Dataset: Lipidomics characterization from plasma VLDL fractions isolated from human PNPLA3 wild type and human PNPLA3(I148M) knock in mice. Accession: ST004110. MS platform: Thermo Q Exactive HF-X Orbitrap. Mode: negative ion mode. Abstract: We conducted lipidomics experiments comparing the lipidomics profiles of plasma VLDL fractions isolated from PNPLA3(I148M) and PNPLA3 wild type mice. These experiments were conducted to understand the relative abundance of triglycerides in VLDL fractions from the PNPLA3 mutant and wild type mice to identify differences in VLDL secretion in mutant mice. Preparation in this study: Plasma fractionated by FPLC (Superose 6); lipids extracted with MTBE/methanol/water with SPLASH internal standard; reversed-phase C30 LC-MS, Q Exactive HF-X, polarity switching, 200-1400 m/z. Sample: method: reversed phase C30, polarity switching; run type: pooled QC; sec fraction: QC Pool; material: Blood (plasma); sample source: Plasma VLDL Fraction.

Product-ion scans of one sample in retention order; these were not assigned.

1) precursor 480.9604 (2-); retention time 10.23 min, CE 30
* 72.0155; 230
* 72.0179; 253
* 88.5188; 229
* 93.1050; 233
* 99.3855; 222
* 120.8687; 255
* 129.3566; 269
* 147.0369; 297
* 177.6043; 243
* 214.5388; 1000
* 214.5511; 525
* 239.6721; 258
* 264.3360; 273
* 277.5897; 256
* 302.6082; 326
* 344.8749; 304
* 348.1880; 247
* 370.9761; 310
* 433.9089; 251
* 451.4500; 472
* 531.4379; 271
* 635.3160; 282
* 867.8649; 304

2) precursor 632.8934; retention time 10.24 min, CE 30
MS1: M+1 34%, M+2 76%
* 61.9849; 512
* 61.9870; 537
* 100.9325; 738
* 107.1206; 557
* 115.9195; 1000
* 138.0566; 459
* 162.1798; 495
* 169.0166; 485
* 204.8610; 591
* 287.3176; 645
* 386.7081; 542
* 609.1860; 526

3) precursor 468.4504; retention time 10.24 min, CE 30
* 59.0128; 479
* 94.8550; 190
* 104.0816; 154
* 114.1127; 161
* 138.1349; 146
* 151.9425; 186
* 211.1785; 1000
* 211.1916; 841
* 381.0912; 211
* 424.4247; 398
* 434.8810; 174
* 436.3090; 183
* 468.4512; 504

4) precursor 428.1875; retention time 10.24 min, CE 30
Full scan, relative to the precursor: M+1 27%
* 55.9126; 890
* 69.9120; 912
* 178.0658; 1000
* 186.8700; 871
* 188.1066; 889

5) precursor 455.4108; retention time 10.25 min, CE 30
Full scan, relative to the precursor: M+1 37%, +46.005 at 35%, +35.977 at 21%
* 65.9604; 178
* 90.0495; 168
* 214.2729; 168
* 235.8062; 205
* 375.1476; 179
* 391.1843; 183
* 433.7075; 189
* 455.4106; 1000

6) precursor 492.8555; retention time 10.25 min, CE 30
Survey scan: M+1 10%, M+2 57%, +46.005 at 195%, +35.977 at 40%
* 55.9155; 967
* 96.9688; 1000
* 124.9556; 961
* 124.9877; 892
* 223.1244; 932
* 263.1518; 910
* 381.0908; 954

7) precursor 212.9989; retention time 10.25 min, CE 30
* 68.9947; 46
* 76.0071; 35
* 112.9846; 225
* 117.0672; 38
* 118.9233; 423
* 128.0092; 1000
* 139.0565; 41
* 151.1122; 44
* 154.8040; 42
* 162.9779; 37
* 166.9931; 65
* 168.9887; 402
* 180.9063; 49
* 197.0379; 41

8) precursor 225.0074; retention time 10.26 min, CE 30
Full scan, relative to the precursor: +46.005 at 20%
* 61.9984; 81
* 69.0237; 63
* 135.1624; 74
* 163.9468; 73
* 174.1336; 72
* 181.8947; 68
* 194.1162; 68
* 208.9764; 95
* 215.2556; 69
* 222.1675; 71
* 225.0074; 1000

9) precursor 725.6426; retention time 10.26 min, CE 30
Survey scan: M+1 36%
* 54.0761; 738
* 89.8909; 743
* 144.8716; 683
* 562.1718; 1000
* 567.2723; 869
* 594.1286; 871
* 680.3904; 971
* 707.5297; 771
* 722.9458; 888

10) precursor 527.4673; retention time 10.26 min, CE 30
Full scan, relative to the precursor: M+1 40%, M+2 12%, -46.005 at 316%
* 77.9354; 134
* 93.0168; 325
* 141.0233; 125
* 162.0948; 166
* 525.1531; 136
* 527.4653; 1000

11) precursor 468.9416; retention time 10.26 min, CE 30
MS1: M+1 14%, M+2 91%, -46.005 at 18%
* 59.0127; 1000
* 85.0734; 808
* 110.1476; 757
* 311.0622; 730
* 404.4984; 868
* 453.6802; 911
* 458.8487; 893

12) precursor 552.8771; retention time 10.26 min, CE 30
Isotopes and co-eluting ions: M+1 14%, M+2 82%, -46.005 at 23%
* 118.8749; 784
* 162.1108; 855
* 279.1396; 1000
* 517.6711; 897

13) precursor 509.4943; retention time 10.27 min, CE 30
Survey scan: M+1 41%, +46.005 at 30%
* 59.0128; 1000
* 64.0027; 256
* 64.9384; 293
* 112.1248; 291
* 172.0254; 261
* 241.9715; 291
* 361.1246; 304
* 433.8539; 293
* 479.4807; 298
* 509.4947; 975

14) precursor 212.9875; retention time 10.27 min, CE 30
* 61.9873; 55
* 68.8942; 40
* 68.9947; 42
* 112.9846; 204
* 118.9233; 389
* 128.0092; 1000
* 130.9548; 35
* 162.1002; 36
* 168.9887; 362
* 178.9112; 34

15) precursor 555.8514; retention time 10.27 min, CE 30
* 61.9872; 1000
* 69.8866; 271
* 93.0166; 468
* 168.1264; 289
* 273.2153; 293
* 342.2787; 318
* 448.8987; 366
* 453.2458; 311

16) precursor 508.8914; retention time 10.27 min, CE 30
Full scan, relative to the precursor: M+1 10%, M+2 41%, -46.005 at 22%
* 59.0128; 819
* 68.9804; 868
* 204.8814; 829
* 298.2926; 823
* 313.2446; 848
* 390.0732; 776
* 398.2635; 834
* 465.7913; 1000
* 505.1407; 921

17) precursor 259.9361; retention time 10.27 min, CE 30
* 69.9990; 67
* 74.0341; 71
* 88.0846; 67
* 96.0716; 72
* 136.9977; 77
* 188.0524; 82
* 190.2293; 75
* 201.8583; 105
* 224.1107; 73
* 259.9360; 1000

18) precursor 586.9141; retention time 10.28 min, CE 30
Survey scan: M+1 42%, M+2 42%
* 67.0465; 83
* 180.1269; 93
* 210.7613; 270
* 210.7732; 1000
* 412.4879; 85
* 418.1014; 101

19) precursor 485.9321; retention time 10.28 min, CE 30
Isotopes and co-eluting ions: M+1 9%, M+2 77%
* 58.0268; 212
* 61.9872; 1000
* 91.0690; 223
* 130.8826; 213
* 304.1246; 225
* 310.2548; 229
* 431.2990; 220

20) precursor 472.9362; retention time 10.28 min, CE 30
* 87.8851; 88
* 100.1281; 89
* 211.1668; 1000
* 211.1790; 163
* 216.0027; 88
* 314.2325; 85
* 318.0215; 85
* 339.7125; 91
* 388.7614; 85

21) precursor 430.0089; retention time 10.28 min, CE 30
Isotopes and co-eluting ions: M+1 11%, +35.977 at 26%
* 109.9536; 109
* 128.0091; 1000
* 189.8763; 105
* 198.1117; 139
* 214.8144; 173
* 214.8269; 318
* 216.0496; 111
* 279.0103; 167

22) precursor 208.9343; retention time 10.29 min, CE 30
* 64.0706; 822
* 69.9563; 703
* 84.9955; 784
* 88.9203; 701
* 112.9845; 1000
* 135.1663; 686
* 163.1674; 742
* 180.8315; 690
* 196.0661; 833
* 199.1632; 744

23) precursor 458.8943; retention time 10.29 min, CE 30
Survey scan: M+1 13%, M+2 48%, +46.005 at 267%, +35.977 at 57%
* 50.9551; 801
* 115.9698; 637
* 116.9272; 708
* 162.1061; 1000
* 257.9844; 708
* 308.3413; 963
* 385.0108; 701

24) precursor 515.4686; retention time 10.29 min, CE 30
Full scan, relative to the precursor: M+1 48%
* 55.7326; 69
* 56.1732; 69
* 66.4790; 76
* 73.0705; 82
* 92.3695; 75
* 130.4012; 76
* 151.5740; 70
* 189.7861; 63
* 203.2876; 85
* 210.6906; 1000
* 274.6650; 79
* 302.5887; 104
* 302.6082; 111

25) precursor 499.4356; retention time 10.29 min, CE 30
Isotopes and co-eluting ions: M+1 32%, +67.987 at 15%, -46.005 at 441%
* 52.0713; 158
* 52.9058; 197
* 61.9872; 473
* 76.0386; 185
* 93.0167; 504
* 102.1038; 205
* 112.0157; 185
* 162.1031; 214
* 499.4360; 1000

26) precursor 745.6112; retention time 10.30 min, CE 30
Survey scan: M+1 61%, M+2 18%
* 57.9768; 779
* 152.1235; 703
* 268.8132; 842
* 331.3219; 767
* 410.3430; 1000
* 436.9810; 716
* 441.3392; 846
* 467.4742; 878
* 505.0626; 899

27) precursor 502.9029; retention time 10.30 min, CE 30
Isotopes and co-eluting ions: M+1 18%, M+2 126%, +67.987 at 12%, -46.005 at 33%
* 212.1156; 1000
* 212.1340; 161
* 232.7494; 126
* 349.2675; 163
* 362.0068; 171

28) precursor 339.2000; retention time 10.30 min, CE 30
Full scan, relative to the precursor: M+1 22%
* 127.8929; 38
* 141.8349; 32
* 185.7931; 33
* 203.2364; 36
* 339.1998; 1000

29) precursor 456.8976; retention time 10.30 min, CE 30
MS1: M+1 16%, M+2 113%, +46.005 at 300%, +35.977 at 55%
* 57.0228; 737
* 74.0460; 735
* 119.1355; 825
* 158.0209; 791
* 226.7650; 799
* 280.9429; 886
* 430.3240; 1000

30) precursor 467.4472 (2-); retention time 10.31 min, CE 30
* 64.8714; 41
* 65.2062; 45
* 77.2242; 40
* 96.1617; 48
* 98.0509; 40
* 112.4927; 44
* 140.7879; 44
* 141.2465; 43
* 162.1333; 42
* 211.6803; 44
* 213.4881; 65
* 213.5085; 187
* 220.7815; 48
* 263.1758; 46
* 272.9406; 46
* 285.9688; 55
* 289.2774; 42
* 302.5988; 101
* 366.7912; 47
* 423.4225; 255
* 437.4361; 128
* 467.4462; 1000
* 542.0246; 48
* 571.4527; 56
* 589.4310; 57
* 605.6030; 47

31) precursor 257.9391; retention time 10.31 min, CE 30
* 55.0674; 21
* 56.8948; 25
* 77.0014; 22
* 78.0654; 22
* 96.1127; 25
* 128.0087; 34
* 212.9007; 158
* 257.9390; 1000

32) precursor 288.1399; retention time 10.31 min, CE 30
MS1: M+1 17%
* 54.0692; 84
* 54.9654; 98
* 99.9247; 211
* 159.9825; 129
* 184.7843; 103
* 202.0294; 216
* 212.8061; 373
* 212.8191; 351
* 231.0042; 109
* 245.0848; 1000

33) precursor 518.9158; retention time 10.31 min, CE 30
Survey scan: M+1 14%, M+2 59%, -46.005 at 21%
* 57.7144; 110
* 61.1860; 110
* 96.2550; 134
* 114.9713; 123
* 117.6680; 123
* 148.7582; 123
* 160.2665; 109
* 210.5840; 419
* 210.5919; 554
* 210.6045; 1000
* 210.6161; 182
* 217.5531; 109
* 225.8514; 121
* 302.5994; 454
* 399.3162; 117
* 425.5579; 123

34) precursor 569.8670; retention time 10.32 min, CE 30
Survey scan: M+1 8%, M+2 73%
* 61.9872; 1000
* 64.0894; 540
* 98.0663; 428
* 108.0088; 401
* 150.9427; 385
* 256.0179; 416
* 268.1409; 484
* 320.7911; 433
* 477.8466; 539

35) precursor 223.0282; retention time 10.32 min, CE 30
* 73.0382; 35
* 80.8725; 33
* 80.9910; 32
* 135.9448; 33
* 162.8925; 82
* 174.1296; 40
* 190.8882; 41
* 223.0280; 1000

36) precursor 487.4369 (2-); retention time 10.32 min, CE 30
* 79.0490; 195
* 126.1434; 183
* 149.1248; 170
* 157.2761; 177
* 211.5990; 1000
* 211.6119; 812
* 220.2384; 182
* 223.8637; 195
* 268.6143; 175
* 277.6364; 172
* 296.3614; 219
* 302.5989; 455
* 363.9559; 181
* 390.2977; 222
* 611.7880; 224
* 618.9797; 190
* 641.6838; 224
* 909.6645; 213

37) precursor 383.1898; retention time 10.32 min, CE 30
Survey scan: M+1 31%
* 56.9377; 122
* 59.0127; 143
* 77.0274; 120
* 99.9247; 163
* 116.9275; 640
* 163.1821; 161
* 337.3452; 154
* 383.1894; 1000

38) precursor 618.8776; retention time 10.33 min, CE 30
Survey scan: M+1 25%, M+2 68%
* 100.9328; 89
* 112.9846; 68
* 115.9193; 135
* 158.1916; 67
* 158.9745; 89
* 195.0981; 71
* 210.2279; 1000
* 210.2405; 201
* 259.0584; 81
* 265.9264; 74
* 328.0390; 80
* 382.9687; 74
* 479.2111; 77
* 604.0093; 91

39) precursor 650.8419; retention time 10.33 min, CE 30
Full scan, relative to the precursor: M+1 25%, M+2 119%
* 57.0196; 87
* 84.8945; 72
* 100.9325; 218
* 115.9196; 310
* 157.8031; 83
* 158.9748; 234
* 210.1952; 257
* 210.2079; 1000
* 278.3446; 78
* 545.4052; 80

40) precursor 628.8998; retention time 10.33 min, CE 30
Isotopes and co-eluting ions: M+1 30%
* 100.9324; 1000
* 115.9196; 621
* 162.1119; 796
* 181.1621; 534
* 334.0218; 651
* 608.1400; 607
* 617.7249; 600
